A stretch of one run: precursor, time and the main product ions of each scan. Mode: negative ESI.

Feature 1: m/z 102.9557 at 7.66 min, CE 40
peak_mz	abundance
92.9589	1.000
76.9639	0.575
89.1955	0.366
74.9928	0.363
75.6907	0.333

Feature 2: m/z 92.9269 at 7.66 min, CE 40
peak_mz	abundance
92.9269	1.000
57.0144	0.043
80.0689	0.036

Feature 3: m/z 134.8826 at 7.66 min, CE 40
peak_mz	abundance
99.9245	1.000
92.0240	0.512

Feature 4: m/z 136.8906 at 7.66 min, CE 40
peak_mz	abundance
110.9249	1.000
94.9300	0.279
136.8909	0.180

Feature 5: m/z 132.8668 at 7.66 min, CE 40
peak_mz	abundance
132.8661	1.000
99.9242	0.093
92.0242	0.082
115.9192	0.066

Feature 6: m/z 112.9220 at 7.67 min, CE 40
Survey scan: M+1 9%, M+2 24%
peak_mz	abundance
112.9220	1.000
102.9877	0.096
69.5172	0.042
68.9946	0.040

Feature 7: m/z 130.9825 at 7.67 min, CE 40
peak_mz	abundance
102.9877	1.000
115.9195	0.594

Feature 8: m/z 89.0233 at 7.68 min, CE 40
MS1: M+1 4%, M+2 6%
peak_mz	abundance
89.0233	1.000
71.0127	0.040
87.0076	0.020

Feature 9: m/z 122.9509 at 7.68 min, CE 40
peak_mz	abundance
94.9554	1.000
52.4322	0.179
60.3433	0.175

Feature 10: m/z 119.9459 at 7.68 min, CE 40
peak_mz	abundance
92.9586	1.000
61.9871	0.745
76.9642	0.143
93.9603	0.094

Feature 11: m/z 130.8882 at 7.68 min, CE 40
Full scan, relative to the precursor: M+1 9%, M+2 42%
peak_mz	abundance
130.8882	1.000
102.9874	0.011

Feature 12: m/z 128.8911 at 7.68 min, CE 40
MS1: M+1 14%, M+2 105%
peak_mz	abundance
128.8912	1.000
102.9881	0.011

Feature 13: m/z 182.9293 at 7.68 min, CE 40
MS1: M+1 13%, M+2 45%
peak_mz	abundance
61.9873	1.000
182.9294	0.521

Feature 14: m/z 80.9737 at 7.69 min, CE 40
peak_mz	abundance
56.4372	1.000

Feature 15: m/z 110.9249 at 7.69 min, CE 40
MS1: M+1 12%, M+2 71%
peak_mz	abundance
110.9249	1.000
94.9514	0.030

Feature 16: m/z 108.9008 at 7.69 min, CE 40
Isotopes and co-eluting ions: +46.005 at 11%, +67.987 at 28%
peak_mz	abundance
108.9011	1.000
91.3955	0.362
56.5105	0.329

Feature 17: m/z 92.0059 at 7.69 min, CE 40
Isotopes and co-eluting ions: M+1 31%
peak_mz	abundance
86.1934	1.000
71.3120	0.801
67.3039	0.790
66.1502	0.774

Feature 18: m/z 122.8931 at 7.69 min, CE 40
peak_mz	abundance
122.8928	1.000
94.9558	0.557
74.2245	0.119
78.9607	0.102

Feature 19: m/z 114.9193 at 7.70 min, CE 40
peak_mz	abundance
99.9246	1.000
114.9189	0.175
102.9880	0.128
97.9304	0.067

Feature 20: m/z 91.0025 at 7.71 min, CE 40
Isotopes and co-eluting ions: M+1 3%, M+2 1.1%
peak_mz	abundance
68.1231	1.000
78.0464	0.958
66.1360	0.885

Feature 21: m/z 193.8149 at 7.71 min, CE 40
peak_mz	abundance
160.8412	1.000
158.8457	0.100
193.8150	0.046

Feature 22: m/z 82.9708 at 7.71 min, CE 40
peak_mz	abundance
72.8330	1.000
62.1335	0.967
57.4474	0.883
78.9286	0.876
57.2353	0.864
70.8635	0.842
61.7697	0.818
54.5243	0.801
56.9035	0.793
68.4798	0.759

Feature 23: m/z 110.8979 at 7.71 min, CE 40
peak_mz	abundance
110.8976	1.000
77.9593	0.456

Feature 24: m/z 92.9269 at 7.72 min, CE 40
peak_mz	abundance
92.9270	1.000
71.4784	0.039
66.7197	0.035
65.5018	0.034

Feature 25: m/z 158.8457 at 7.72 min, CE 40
peak_mz	abundance
130.9826	1.000
102.9876	0.297
61.9872	0.258
158.8451	0.201
114.9876	0.196
86.9927	0.195
131.9839	0.138
70.9977	0.119
132.9805	0.057
115.9198	0.057

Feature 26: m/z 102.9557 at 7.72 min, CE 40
peak_mz	abundance
92.9582	1.000
74.9920	0.324

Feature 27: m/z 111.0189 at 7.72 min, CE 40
peak_mz	abundance
111.0188	1.000
68.9951	0.189
80.0717	0.179
82.8862	0.155

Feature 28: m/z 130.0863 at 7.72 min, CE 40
peak_mz	abundance
130.0862	1.000
102.9874	0.452
103.9879	0.095

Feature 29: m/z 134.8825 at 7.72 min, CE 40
peak_mz	abundance
92.0240	1.000
99.9250	0.979
132.8658	0.267

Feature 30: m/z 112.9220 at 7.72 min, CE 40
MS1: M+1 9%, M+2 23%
peak_mz	abundance
112.9219	1.000
102.9874	0.116
97.9306	0.053

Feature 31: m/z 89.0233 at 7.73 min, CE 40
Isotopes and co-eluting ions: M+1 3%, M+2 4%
peak_mz	abundance
89.0233	1.000
71.0127	0.020
80.0662	0.014
87.0071	0.012
80.1107	0.011

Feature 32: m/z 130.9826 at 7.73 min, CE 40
peak_mz	abundance
102.9875	1.000
115.9194	0.783

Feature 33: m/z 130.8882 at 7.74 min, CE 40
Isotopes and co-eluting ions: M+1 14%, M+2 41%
peak_mz	abundance
130.8882	1.000
102.9880	0.012
115.9198	0.006

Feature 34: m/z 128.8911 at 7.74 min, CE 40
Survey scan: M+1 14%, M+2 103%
peak_mz	abundance
128.8911	1.000
102.9874	0.009

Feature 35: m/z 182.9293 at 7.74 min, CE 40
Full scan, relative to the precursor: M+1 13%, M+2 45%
peak_mz	abundance
61.9872	1.000
182.9292	0.528

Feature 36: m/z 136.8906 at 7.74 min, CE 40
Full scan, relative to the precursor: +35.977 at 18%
peak_mz	abundance
110.9249	1.000
94.9300	0.242
136.8910	0.180

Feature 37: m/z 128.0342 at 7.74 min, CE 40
peak_mz	abundance
128.0346	1.000
99.8742	0.141
68.5832	0.130

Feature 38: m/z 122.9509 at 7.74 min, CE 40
peak_mz	abundance
94.9557	1.000
66.7643	0.169

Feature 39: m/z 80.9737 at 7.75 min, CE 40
peak_mz	abundance
80.9157	1.000

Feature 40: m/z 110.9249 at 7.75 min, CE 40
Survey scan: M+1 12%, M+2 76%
peak_mz	abundance
110.9249	1.000
80.0786	0.047
93.0965	0.046

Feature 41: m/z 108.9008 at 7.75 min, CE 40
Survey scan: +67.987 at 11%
peak_mz	abundance
108.9006	1.000
80.1454	0.649
63.1579	0.570
65.5588	0.501

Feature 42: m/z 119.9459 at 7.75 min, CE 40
peak_mz	abundance
92.9588	1.000
61.9871	0.850
92.9709	0.138
93.9598	0.103
52.0416	0.067

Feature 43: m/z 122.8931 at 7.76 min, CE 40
peak_mz	abundance
122.8933	1.000
94.9560	0.418

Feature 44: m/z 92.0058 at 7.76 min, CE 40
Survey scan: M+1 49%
peak_mz	abundance
66.1044	1.000
69.0295	0.909

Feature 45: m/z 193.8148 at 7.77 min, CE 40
peak_mz	abundance
160.8413	1.000
158.8458	0.101
193.8152	0.043

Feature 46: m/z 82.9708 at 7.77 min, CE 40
peak_mz	abundance
67.9982	1.000
59.0182	0.991
61.0391	0.987
61.9770	0.978
57.0172	0.937
56.9488	0.905
80.1065	0.763

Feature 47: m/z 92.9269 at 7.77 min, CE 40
peak_mz	abundance
92.9272	1.000

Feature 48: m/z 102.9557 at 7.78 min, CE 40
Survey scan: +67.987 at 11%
peak_mz	abundance
92.9587	1.000
95.2006	0.359
76.9638	0.346
53.5202	0.339
69.3308	0.316

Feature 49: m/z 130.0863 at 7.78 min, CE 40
peak_mz	abundance
130.0862	1.000
102.9875	0.339
90.1073	0.071
86.9927	0.070

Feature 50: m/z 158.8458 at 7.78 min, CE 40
peak_mz	abundance
130.9826	1.000
102.9876	0.331
86.9927	0.182
61.9872	0.180
158.8452	0.178
114.9875	0.177
131.9840	0.135
70.9978	0.110
127.8694	0.056
100.9326	0.051

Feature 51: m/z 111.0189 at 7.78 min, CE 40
peak_mz	abundance
111.0193	1.000
67.3326	0.149
54.1397	0.145
78.5573	0.137
53.2656	0.126

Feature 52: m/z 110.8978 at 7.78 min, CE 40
peak_mz	abundance
110.9247	1.000
111.0191	0.364

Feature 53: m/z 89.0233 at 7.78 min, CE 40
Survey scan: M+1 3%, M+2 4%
peak_mz	abundance
89.0233	1.000
71.0125	0.025
87.0076	0.021
76.8897	0.010

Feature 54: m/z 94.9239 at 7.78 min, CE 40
peak_mz	abundance
94.9236	1.000
78.9579	0.712
79.9558	0.266
67.0294	0.062

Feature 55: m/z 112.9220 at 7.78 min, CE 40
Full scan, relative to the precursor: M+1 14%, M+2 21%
peak_mz	abundance
112.9220	1.000
102.9869	0.177
97.9293	0.142
109.7347	0.066

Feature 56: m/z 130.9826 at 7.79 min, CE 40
peak_mz	abundance
102.9876	1.000
115.9200	0.775
97.9908	0.244
86.9926	0.235

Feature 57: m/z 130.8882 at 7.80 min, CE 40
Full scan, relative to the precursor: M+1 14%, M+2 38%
peak_mz	abundance
130.8882	1.000
102.9869	0.025
55.9070	0.006
96.0098	0.005

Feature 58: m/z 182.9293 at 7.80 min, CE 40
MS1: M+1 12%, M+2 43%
peak_mz	abundance
61.9872	1.000
182.9292	0.497
146.9702	0.034

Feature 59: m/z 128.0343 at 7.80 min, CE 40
peak_mz	abundance
128.0347	1.000
89.0852	0.113

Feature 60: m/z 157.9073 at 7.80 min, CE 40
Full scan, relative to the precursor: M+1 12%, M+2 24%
peak_mz	abundance
130.9826	1.000
61.9872	0.527
157.9072	0.445
102.9876	0.326
114.9876	0.190
86.9927	0.179
70.9977	0.123
125.8721	0.100
131.9839	0.062
127.8693	0.047

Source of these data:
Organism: Homo sapiens
Mass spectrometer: Thermo Q Exactive HF-X Orbitrap
Genotype: non-targeting control shRNA
Material: gastric cancer cells
Method: negative ion mode
Strain: SNU-668 Erastin-resistant
Sample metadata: chromatography: Reversed phase; ACQUITY UPLC HSS T3 (100 x 2.1 mm, 1.8 µm); treatment: Control
Data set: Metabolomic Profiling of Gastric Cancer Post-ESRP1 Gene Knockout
